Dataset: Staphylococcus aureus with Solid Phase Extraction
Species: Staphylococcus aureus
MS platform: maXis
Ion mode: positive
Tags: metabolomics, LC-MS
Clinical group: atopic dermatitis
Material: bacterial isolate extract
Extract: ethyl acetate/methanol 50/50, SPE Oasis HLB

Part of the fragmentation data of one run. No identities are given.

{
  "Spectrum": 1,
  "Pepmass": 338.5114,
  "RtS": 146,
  "peak_list": {"103.0690": 121, "104.0457": 177, "110.0721": 661, "115.0881": 126, "120.0819": 126, "123.0617": 114, "127.0766": 116, "129.0677": 165, "129.1037": 235, "130.0846": 140, "147.0765": 153, "147.1127": 358, "169.1335": 153, "176.1239": 133, "182.0853": 130, "182.1077": 153, "182.1250": 212, "205.0929": 119, "212.1178": 119, "217.1321": 623, "226.1566": 146, "230.1263": 130, "238.1672": 116, "244.1569": 1000, "245.1282": 186, "245.1660": 272, "248.1503": 351, "249.1371": 291, "258.1401": 284, "266.1631": 177, "275.1281": 135, "287.1602": 121, "299.1472": 133, "312.1435": 300, "314.1915": 126, "332.1225": 133}
}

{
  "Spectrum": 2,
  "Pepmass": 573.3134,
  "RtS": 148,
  "peak_list": {"122.8729": 396, "169.0936": 925, "199.1232": 981, "209.1025": 679, "213.0808": 547, "213.1052": 830, "214.1369": 623, "218.1291": 849, "226.1223": 453, "238.1116": 868, "244.1663": 679, "245.1062": 981, "249.0558": 491, "249.1043": 509, "314.1300": 944, "314.1838": 736, "337.1598": 887, "338.0549": 925, "340.1530": 925, "348.0703": 1000, "349.2184": 773, "391.1651": 528, "424.1969": 528, "459.0349": 887, "495.8831": 472, "527.2791": 660, "531.2848": 660, "531.3516": 925, "548.7650": 321, "556.2585": 830, "558.2820": 981, "571.2849": 792}
}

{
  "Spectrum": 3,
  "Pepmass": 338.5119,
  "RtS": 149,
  "peak_list": {"83.0599": 136, "84.0786": 123, "104.0548": 91, "110.0677": 390, "126.0546": 119, "128.0703": 93, "130.1058": 157, "167.0804": 106, "171.1044": 121, "176.1236": 169, "184.1294": 104, "186.1221": 93, "187.0403": 114, "213.0919": 108, "217.1285": 193, "218.0847": 104, "226.1195": 117, "227.0938": 104, "240.0915": 110, "244.1652": 1000, "245.1603": 265, "249.0707": 106, "259.1351": 100, "266.1541": 366, "286.1374": 186, "288.1485": 106, "301.2128": 110, "303.1268": 106, "303.2074": 102, "313.1884": 244, "314.0559": 129, "315.1622": 97, "322.1597": 146, "332.0551": 125, "336.1420": 129}
}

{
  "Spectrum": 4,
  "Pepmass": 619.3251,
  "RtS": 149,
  "peak_list": {"187.1195": 70, "191.9494": 109, "217.1281": 144, "229.9208": 79, "244.1236": 203, "244.1628": 491, "245.9343": 101, "248.9214": 124, "254.9303": 140, "265.9391": 100, "267.9393": 182, "269.9339": 176, "274.9280": 73, "287.9520": 80, "288.9210": 82, "289.9438": 131, "290.9276": 140, "291.9378": 149, "309.9458": 95, "330.1614": 82, "331.9539": 86, "341.1858": 244, "351.9564": 120, "352.9407": 75, "358.1673": 87, "373.9643": 79, "376.1649": 129, "395.9286": 110, "455.9459": 106, "475.9968": 183, "477.9916": 116, "478.9975": 73, "540.0062": 312, "541.0005": 75, "558.0251": 191, "619.3264": 1000}
}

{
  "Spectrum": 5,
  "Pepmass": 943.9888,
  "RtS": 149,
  "peak_list": {"187.0756": 140, "223.1043": 116, "233.1229": 81, "304.8462": 105, "312.9487": 111, "313.0990": 133, "424.4609": 52, "450.1849": 72, "453.1310": 70, "479.9918": 61, "481.7428": 157, "588.0906": 72, "609.1531": 61, "610.3187": 63, "618.3699": 83, "625.2542": 55, "634.3514": 70, "654.2294": 79, "657.2645": 83, "668.1932": 114, "676.0981": 76, "677.9958": 83, "704.9328": 65, "717.2473": 100, "731.3534": 26, "790.9908": 63, "816.8481": 120, "922.0325": 74, "943.9921": 1000}
}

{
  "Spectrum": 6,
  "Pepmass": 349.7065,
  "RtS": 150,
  "peak_list": {"95.0561": 170, "120.0676": 196, "129.1048": 152, "139.0401": 93, "143.1199": 656, "144.1174": 137, "167.0822": 211, "171.0999": 133, "171.1132": 174, "172.1204": 122, "183.1483": 515, "185.0844": 207, "192.1081": 222, "197.1407": 185, "199.1201": 359, "211.1439": 319, "215.1574": 81, "217.1173": 1000, "222.0920": 144, "230.1168": 115, "258.1638": 167, "268.1632": 122, "269.1683": 70, "271.1888": 93, "285.0944": 178, "287.1891": 178, "292.0292": 85, "311.0717": 167, "312.2012": 196, "318.1565": 263, "318.1863": 152, "321.0262": 133, "329.0818": 426, "332.1916": 126, "337.2059": 156, "339.1393": 185}
}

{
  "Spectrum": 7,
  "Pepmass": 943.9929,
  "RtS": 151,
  "peak_list": {"183.1471": 319, "208.0845": 722, "212.0983": 1000, "249.1569": 583, "256.1433": 167, "299.0888": 472, "301.0961": 583, "333.1346": 694, "343.0388": 722, "360.1632": 306, "402.1679": 570, "405.1480": 667, "406.1379": 528, "426.9692": 903, "471.2952": 167, "473.1266": 639, "497.0880": 403, "518.1386": 528, "535.2020": 264, "657.9304": 750, "665.2168": 430, "681.1273": 583, "691.2211": 333, "709.3866": 694, "709.4646": 194, "720.4022": 514, "737.3770": 333, "762.1851": 167, "791.1949": 472, "872.9648": 417, "901.9437": 319, "910.4115": 750}
}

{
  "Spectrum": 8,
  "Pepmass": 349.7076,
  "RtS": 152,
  "peak_list": {"140.0625": 238, "143.1168": 1000, "156.0810": 199, "160.0103": 123, "171.1183": 276, "172.1196": 234, "172.2047": 88, "183.1488": 92, "217.1241": 211, "276.1818": 169, "304.1616": 80, "312.1624": 153, "312.1920": 199, "318.1640": 80, "325.1754": 241, "329.1583": 126}
}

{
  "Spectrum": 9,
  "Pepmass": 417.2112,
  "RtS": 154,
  "peak_list": {"104.0466": 136, "118.0854": 160, "120.0771": 128, "127.0924": 144, "128.0863": 182, "133.0602": 128, "155.0792": 267, "156.0834": 51, "173.0961": 144, "181.0412": 96, "199.0448": 171, "207.0195": 158, "229.1346": 110, "231.1257": 147, "233.1405": 107, "235.1062": 64, "237.0546": 96, "238.0637": 102, "245.1270": 302, "253.1356": 78, "255.0613": 652, "264.1452": 147, "274.1523": 83, "276.1026": 107, "283.0594": 75, "302.1477": 1000, "303.1514": 112, "304.1332": 160, "306.2031": 211, "338.1816": 112, "352.1870": 102, "375.9544": 107, "398.2384": 86, "400.2032": 70, "415.1875": 110, "415.2855": 152}
}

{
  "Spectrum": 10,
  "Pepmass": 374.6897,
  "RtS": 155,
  "peak_list": {"82.0760": 53, "84.0669": 43, "116.0710": 46, "120.0762": 34, "129.1024": 95, "130.1080": 51, "147.1222": 60, "167.0797": 671, "168.0881": 68, "184.9846": 47, "185.0910": 173, "195.0829": 56, "215.0809": 189, "217.1298": 294, "218.1333": 45, "224.1361": 47, "226.1529": 107, "233.0948": 370, "234.0985": 76, "235.0943": 50, "236.0970": 42, "239.1585": 46, "243.0381": 40, "243.0793": 180, "244.1256": 65, "244.1648": 1000, "245.1385": 118, "246.1285": 36, "261.0854": 181, "285.0671": 49, "294.1166": 40, "300.1668": 47, "339.1788": 37, "340.1344": 58, "358.1302": 48, "365.6773": 40}
}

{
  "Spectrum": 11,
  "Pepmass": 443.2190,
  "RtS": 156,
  "peak_list": {"104.0350": 299, "116.0691": 1000, "120.0806": 602, "129.1091": 322, "144.1033": 299, "152.0315": 218, "158.0551": 322, "165.0721": 275, "168.0905": 294, "176.1221": 242, "178.0960": 232, "184.0661": 228, "197.1194": 289, "199.0942": 346, "201.1159": 223, "213.0777": 223, "217.1139": 403, "231.1546": 351, "233.1357": 772, "241.1332": 313, "245.1376": 531, "247.1244": 455, "255.1398": 346, "261.1075": 265, "263.1389": 294, "266.1554": 455, "275.1591": 223, "283.1321": 237, "295.1637": 303, "302.1519": 270, "326.1961": 218, "327.2021": 237, "334.1768": 261, "341.2112": 223, "366.1510": 336, "395.1907": 536}
}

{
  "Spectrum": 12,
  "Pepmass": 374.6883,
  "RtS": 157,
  "peak_list": {"87.1205": 45, "102.0540": 88, "104.0511": 88, "116.0715": 47, "139.0832": 40, "143.1166": 43, "147.1117": 127, "167.0793": 532, "168.0762": 76, "184.1125": 58, "185.0918": 187, "185.1639": 57, "195.0824": 58, "196.9986": 40, "197.1319": 54, "211.1519": 62, "215.0884": 181, "216.0895": 74, "217.0891": 48, "217.1299": 142, "218.1344": 42, "226.1365": 41, "233.0953": 278, "243.0484": 58, "243.0806": 291, "244.1660": 1000, "245.0702": 51, "245.1259": 80, "258.1148": 41, "261.0886": 106, "262.0865": 52, "313.0991": 55, "316.1216": 42, "339.1712": 40, "340.1319": 86, "342.1187": 59}
}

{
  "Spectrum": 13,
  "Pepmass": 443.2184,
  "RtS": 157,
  "peak_list": {"104.0542": 119, "110.0742": 275, "115.0820": 80, "116.0698": 1000, "133.0379": 102, "143.1160": 86, "185.1654": 86, "200.1378": 82, "211.1448": 126, "217.1019": 83, "227.0650": 88, "231.1174": 170, "233.0954": 107, "233.1257": 865, "234.1231": 260, "244.1362": 187, "245.1241": 105, "248.1402": 78, "251.1320": 162, "252.1465": 85, "263.1443": 93, "266.1437": 129, "266.1675": 85, "268.1285": 170, "271.0705": 80, "276.1523": 118, "296.1807": 82, "312.1830": 82, "322.2017": 105, "359.2110": 80, "360.1892": 91, "366.1601": 78, "385.6921": 115, "395.1998": 162, "423.1977": 88, "443.2138": 287}
}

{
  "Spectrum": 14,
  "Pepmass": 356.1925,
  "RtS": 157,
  "peak_list": {"112.0869": 75, "115.0860": 62, "128.0742": 47, "164.1236": 77, "169.1368": 47, "184.9997": 59, "185.1685": 49, "213.1525": 65, "226.0952": 44, "244.1072": 22, "244.1367": 24, "267.0472": 35, "271.1345": 110, "272.1395": 31, "291.0867": 41, "307.1173": 67, "310.2132": 37, "312.1649": 30, "356.1943": 1000}
}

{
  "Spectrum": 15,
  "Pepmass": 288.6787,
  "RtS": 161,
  "peak_list": {"86.0931": 38, "93.0428": 45, "95.0586": 76, "110.0691": 248, "111.0707": 100, "116.0695": 1000, "117.0779": 65, "118.0795": 51, "123.0535": 49, "170.0936": 48, "178.1311": 54, "205.1422": 31, "206.1265": 35, "223.1571": 309, "224.1636": 113, "230.0530": 68, "251.1471": 542, "251.2643": 21, "252.0485": 22, "252.1436": 74, "280.1447": 35, "283.0979": 32}
}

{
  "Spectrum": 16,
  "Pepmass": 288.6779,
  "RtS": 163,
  "peak_list": {"83.0569": 25, "86.0983": 92, "93.0484": 23, "98.1017": 30, "110.0708": 267, "116.0703": 1000, "117.0748": 54, "138.0704": 33, "178.0962": 31, "178.1253": 91, "183.1408": 25, "205.1624": 26, "206.1242": 61, "221.1435": 31, "223.1544": 198, "224.1554": 29, "251.1486": 346, "252.1534": 169}
}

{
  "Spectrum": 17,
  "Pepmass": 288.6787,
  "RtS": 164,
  "peak_list": {"86.0946": 32, "110.0708": 252, "111.0702": 21, "116.0698": 1000, "117.0735": 81, "178.1308": 104, "206.1311": 28, "223.1523": 298, "224.1588": 28, "251.1499": 392, "252.1504": 92}
}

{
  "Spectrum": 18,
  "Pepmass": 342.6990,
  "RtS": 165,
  "peak_list": {"86.0955": 65, "102.0526": 107, "116.0662": 97, "118.0617": 87, "133.0594": 281, "144.1189": 101, "171.1211": 117, "173.0181": 62, "173.1105": 74, "181.1264": 87, "185.1625": 119, "197.1281": 214, "213.0844": 549, "213.1312": 84, "213.1596": 112, "215.1385": 419, "225.1247": 69, "227.1647": 64, "229.1623": 72, "230.1098": 631, "231.1163": 303, "231.1752": 57, "232.1152": 124, "242.9221": 69, "243.1302": 1000, "244.1490": 122, "245.1070": 59, "247.1143": 59, "248.0751": 59, "255.0471": 97, "266.0768": 84, "309.0595": 109, "328.2170": 72, "340.1934": 117, "341.1668": 107, "341.1988": 69}
}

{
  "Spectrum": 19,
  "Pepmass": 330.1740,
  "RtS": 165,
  "peak_list": {"84.0492": 92, "102.0536": 42, "103.0601": 84, "113.1158": 69, "116.0708": 392, "130.0491": 244, "141.0988": 56, "148.0580": 310, "171.1121": 247, "175.1271": 61, "183.1504": 92, "213.9380": 45, "217.1301": 387, "217.8645": 39, "227.1050": 98, "228.1115": 132, "229.1521": 86, "235.1148": 52, "240.1809": 71, "245.1090": 1000, "246.1150": 163, "268.1641": 361, "270.1532": 82, "271.2216": 71, "293.1710": 81, "295.1485": 110, "299.1573": 97, "300.0021": 24, "311.8919": 63, "316.1642": 74, "319.0888": 55}
}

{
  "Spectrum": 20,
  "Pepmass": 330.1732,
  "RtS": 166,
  "peak_list": {"86.0997": 77, "102.0572": 59, "104.0620": 97, "116.0755": 101, "120.0802": 78, "128.0697": 56, "143.0824": 93, "143.1178": 209, "148.0583": 146, "149.0492": 56, "169.0987": 98, "171.1131": 277, "177.0736": 54, "197.0949": 51, "199.0702": 53, "199.1041": 68, "212.0692": 61, "213.0818": 77, "213.1450": 53, "217.1312": 321, "227.1024": 105, "228.1131": 56, "245.0683": 47, "245.1084": 1000, "246.1262": 206, "246.1643": 65, "268.0506": 65, "268.1620": 320, "269.1703": 52, "271.0670": 56, "279.1335": 58, "299.1431": 65, "316.1737": 74, "324.2206": 50, "328.1355": 53, "330.1739": 47}
}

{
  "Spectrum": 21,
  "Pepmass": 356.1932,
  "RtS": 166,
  "peak_list": {"120.0830": 39, "130.0446": 65, "170.0552": 37, "225.1651": 37, "245.1080": 58, "269.0384": 69, "271.1195": 54, "271.1423": 124, "272.1404": 36, "296.1561": 41, "354.1194": 74, "354.1548": 52, "356.1917": 1000}
}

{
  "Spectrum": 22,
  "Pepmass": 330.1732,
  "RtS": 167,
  "peak_list": {"86.0962": 159, "110.0708": 95, "120.0765": 69, "141.1081": 99, "143.1161": 226, "148.0627": 234, "171.1071": 206, "172.1011": 77, "197.1188": 56, "200.8677": 105, "209.0864": 93, "217.1123": 234, "217.1397": 122, "225.0929": 82, "227.0998": 136, "228.0670": 62, "228.1271": 88, "229.1497": 135, "245.1148": 1000, "245.1588": 56, "246.1091": 146, "268.1093": 75, "268.1690": 172, "269.1598": 97, "270.1442": 95, "270.1623": 86, "273.1479": 120, "275.1630": 60, "288.1653": 64, "298.1454": 37, "301.0814": 58, "319.0919": 90, "320.0951": 125, "326.1859": 77, "328.2251": 122}
}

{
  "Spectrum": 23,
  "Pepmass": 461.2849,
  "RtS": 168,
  "peak_list": {"110.0675": 195, "118.0843": 109, "167.1180": 101, "169.1306": 386, "170.1312": 144, "178.1288": 255, "190.1039": 103, "195.1097": 140, "197.1255": 337, "207.1170": 105, "211.1807": 105, "213.1620": 107, "217.0998": 127, "220.1546": 101, "223.1556": 228, "229.1187": 158, "229.1547": 920, "230.1580": 177, "233.1031": 103, "245.1284": 166, "251.1456": 376, "263.1393": 489, "278.1487": 96, "279.1620": 131, "286.0766": 146, "327.1276": 121, "330.2040": 129, "349.2231": 111, "360.1903": 431, "361.1914": 195, "367.1911": 115, "398.1925": 107, "458.2365": 101, "459.1822": 107, "459.2568": 990, "461.2834": 1000}
}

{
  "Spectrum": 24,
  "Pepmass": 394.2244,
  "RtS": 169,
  "peak_list": {"110.0634": 500, "116.0702": 866, "118.0873": 817, "120.0651": 646, "121.0801": 695, "131.0497": 463, "136.0763": 585, "147.0736": 549, "155.0827": 720, "157.1282": 585, "163.0965": 1000, "168.0307": 805, "195.0421": 805, "211.1453": 756, "229.1333": 585, "235.1191": 585, "244.1267": 695, "249.1391": 622, "268.0519": 792, "269.1231": 415, "279.0981": 671, "282.0794": 646, "285.1271": 634, "294.2537": 585, "314.1424": 537, "324.0803": 841, "329.1844": 512, "330.2034": 415, "332.2318": 549, "347.1765": 683, "347.9427": 744, "362.7004": 476, "380.2080": 451}
}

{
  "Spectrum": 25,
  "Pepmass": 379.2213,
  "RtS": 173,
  "peak_list": {"101.0639": 232, "110.1181": 224, "116.0699": 313, "124.1182": 208, "132.1020": 332, "142.1014": 309, "146.1183": 259, "167.0863": 305, "169.1065": 351, "173.1301": 174, "183.1542": 224, "200.1085": 205, "203.0590": 321, "212.0944": 328, "213.1617": 197, "214.1261": 645, "229.1545": 1000, "239.1267": 220, "245.1285": 232, "246.1025": 301, "251.1418": 278, "261.1103": 182, "261.1323": 185, "265.1449": 232, "272.0852": 340, "277.1482": 340, "278.1666": 220, "288.1492": 212, "300.1960": 197, "301.1541": 309, "311.1815": 178, "326.1689": 224, "356.1516": 259, "370.1791": 224, "371.2129": 228, "377.2243": 313}
}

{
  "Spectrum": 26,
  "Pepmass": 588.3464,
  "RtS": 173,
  "peak_list": {"120.0721": 169, "129.1013": 166, "183.1364": 179, "211.1430": 858, "212.1392": 210, "226.1223": 183, "235.1552": 507, "236.1503": 183, "244.1308": 186, "244.1735": 272, "245.1098": 214, "255.0899": 124, "263.1485": 455, "264.1490": 214, "265.1653": 138, "271.1343": 207, "284.1263": 183, "292.0919": 176, "304.1605": 190, "314.1260": 252, "326.2027": 583, "343.1682": 145, "350.0840": 155, "356.1622": 172, "361.1621": 128, "467.2323": 248, "473.2181": 231, "473.2844": 217, "474.2778": 110, "487.2491": 97, "505.2583": 124, "540.1708": 221, "550.0768": 186, "580.2277": 159, "581.4140": 169, "588.3533": 1000}
}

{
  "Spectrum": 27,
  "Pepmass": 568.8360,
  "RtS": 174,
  "peak_list": {"129.1039": 33, "213.0859": 57, "226.1164": 113, "227.1224": 23, "228.1655": 21, "230.1115": 1000, "231.1141": 148, "243.1352": 39, "329.1821": 49, "339.2022": 68, "468.2438": 60, "469.2433": 22, "568.8341": 24}
}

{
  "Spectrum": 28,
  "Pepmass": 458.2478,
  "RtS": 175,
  "peak_list": {"131.0707": 112, "167.0621": 233, "167.0853": 275, "181.1022": 200, "195.1079": 162, "197.0819": 183, "197.1287": 112, "213.0766": 238, "217.0989": 200, "218.1375": 208, "221.1237": 204, "240.1341": 79, "244.9908": 58, "246.1443": 171, "247.1233": 150, "263.1393": 458, "264.1338": 204, "284.1256": 146, "289.1149": 221, "295.1253": 154, "302.1494": 167, "329.1820": 162, "338.2009": 204, "342.2505": 183, "344.1704": 325, "344.2192": 158, "351.0978": 146, "360.1935": 67, "389.1640": 100, "392.2303": 88, "413.2299": 296, "416.3231": 150, "431.2629": 442, "433.1677": 100, "450.1732": 233, "458.2545": 1000}
}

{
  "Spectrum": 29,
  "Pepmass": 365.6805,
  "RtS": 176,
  "peak_list": {"86.0960": 85, "101.0644": 63, "118.0884": 75, "160.0390": 60, "167.0189": 72, "167.0584": 57, "167.0827": 646, "193.1131": 41, "201.1340": 47, "215.0821": 296, "217.1126": 75, "217.1358": 124, "225.1204": 57, "226.1259": 99, "226.1575": 186, "227.1078": 72, "229.1107": 63, "229.1490": 152, "236.1126": 53, "243.0764": 250, "244.1650": 1000, "245.0677": 77, "245.1271": 102, "245.1660": 131, "254.1485": 65, "261.1589": 46, "270.2878": 43, "279.1570": 102, "285.1305": 107, "290.1529": 102, "294.1477": 102, "295.9527": 49, "308.1758": 55, "330.1124": 80, "340.1332": 133, "361.2070": 53}
}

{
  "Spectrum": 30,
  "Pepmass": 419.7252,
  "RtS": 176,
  "peak_list": {"86.0954": 23, "147.1129": 27, "155.0778": 47, "183.1493": 79, "202.0071": 20, "204.1082": 22, "208.1414": 24, "211.1407": 26, "212.1006": 20, "213.0847": 46, "214.1022": 22, "217.1304": 103, "230.1131": 1000, "231.1164": 95, "232.1185": 25, "240.1743": 32, "245.1241": 118, "252.1301": 60, "253.1386": 30, "257.1280": 21, "265.1290": 24, "337.2243": 47, "338.2307": 37, "361.2157": 22, "365.2134": 142}
}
